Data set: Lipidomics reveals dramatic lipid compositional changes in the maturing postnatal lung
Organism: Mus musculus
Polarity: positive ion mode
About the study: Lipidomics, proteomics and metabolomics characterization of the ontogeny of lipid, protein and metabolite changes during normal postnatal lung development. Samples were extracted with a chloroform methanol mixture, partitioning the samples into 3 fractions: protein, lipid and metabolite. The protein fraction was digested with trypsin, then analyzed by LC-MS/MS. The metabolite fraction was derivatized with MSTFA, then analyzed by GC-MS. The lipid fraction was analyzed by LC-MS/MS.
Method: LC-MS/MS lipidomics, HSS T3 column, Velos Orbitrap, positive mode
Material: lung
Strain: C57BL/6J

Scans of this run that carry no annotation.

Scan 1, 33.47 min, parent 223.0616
# mass/charge,rel_int
140.139,75
151.128,41
166.117,71
177.076,171
181.093,77
205.173,600
206.048,41
206.978,999
208.981,76

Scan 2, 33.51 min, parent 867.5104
# mass/charge,rel_int
293.263,65
311.186,67
385.219,999
385.940,47
387.259,44
483.265,130
695.535,185
769.550,62
831.578,53
849.618,406

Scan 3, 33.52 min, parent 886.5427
# mass/charge,rel_int
368.360,56
413.396,73
459.474,59
483.249,85
485.186,959
503.442,118
507.050,57
509.285,999
510.180,125
527.415,71
554.360,55
561.352,125
574.605,54
626.664,369
628.875,61
630.979,54
669.790,71
697.788,108
701.597,258
702.641,82
732.234,52
739.513,81
756.522,53
763.492,51
795.606,102
805.751,55
813.147,86
813.839,50
827.671,94
851.513,84
854.864,360
860.538,63
861.519,52
868.751,380
869.563,218
871.950,49

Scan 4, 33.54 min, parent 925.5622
# mass/charge,rel_int
385.317,81
523.278,41
539.501,41
541.255,999
849.844,52
851.672,42
907.661,373

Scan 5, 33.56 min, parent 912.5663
# mass/charge,rel_int
385.174,999
386.203,929
509.203,74
510.155,129
511.160,102
529.315,44
839.445,108
850.568,54
868.465,132
895.617,50

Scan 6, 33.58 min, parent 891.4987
# mass/charge,rel_int
407.254,81
408.258,111
409.256,76
488.298,92
489.204,161
505.207,615
506.227,999
507.289,734
873.487,240

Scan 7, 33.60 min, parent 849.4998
# mass/charge,rel_int
293.195,106
311.241,136
383.342,48
385.251,999
387.245,75
465.214,106
521.375,43
621.544,64
695.563,107
757.543,89
775.556,117
831.457,340

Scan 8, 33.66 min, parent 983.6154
# mass/charge,rel_int
341.972,232
385.295,435
500.195,460
527.537,360
528.363,243
552.057,309
563.417,414
579.534,362
599.230,528
603.450,582
624.276,308
639.602,506
679.180,221
710.563,650
792.151,222
809.462,638
814.114,382
821.455,350
822.492,274
841.870,400
861.477,245
862.902,336
879.645,268
885.512,496
891.569,377
909.391,674
910.462,593
919.494,546
925.643,999
940.595,536
953.341,918
954.425,956
963.620,866
965.701,929
966.601,308
968.919,390

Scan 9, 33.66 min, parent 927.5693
# mass/charge,rel_int
176.922,62
232.948,85
283.017,77
367.192,72
469.139,272
487.138,73
543.175,289
853.403,999

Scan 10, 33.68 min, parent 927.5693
# mass/charge,rel_int
525.134,157
542.524,59
543.247,257
544.294,48
617.247,369
618.195,74
667.547,192
853.453,999
854.465,244
871.416,100
897.424,60
909.366,77

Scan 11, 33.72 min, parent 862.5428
# mass/charge,rel_int
184.072,999
207.997,200
209.787,40
428.009,47
509.210,58
573.511,45
577.440,187
578.452,102
579.459,137
655.572,76
677.535,60
678.529,55
679.507,152
720.664,49
721.563,233
745.237,56
748.325,58
775.509,80

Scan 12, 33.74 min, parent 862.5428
# mass/charge,rel_int
208.025,43
447.102,42
459.339,90
461.243,140
483.308,41
485.360,54
487.180,45
504.428,77
509.303,265
510.343,40
511.222,46
577.573,123
579.484,51
660.503,62
661.481,52
662.091,47
667.447,70
677.452,242
690.616,48
691.660,49
695.438,40
718.531,85
720.453,126
721.634,999
775.476,187
788.138,63
799.589,54
802.194,90
803.387,561
808.585,125
826.657,50
828.685,45
844.553,377
845.616,154
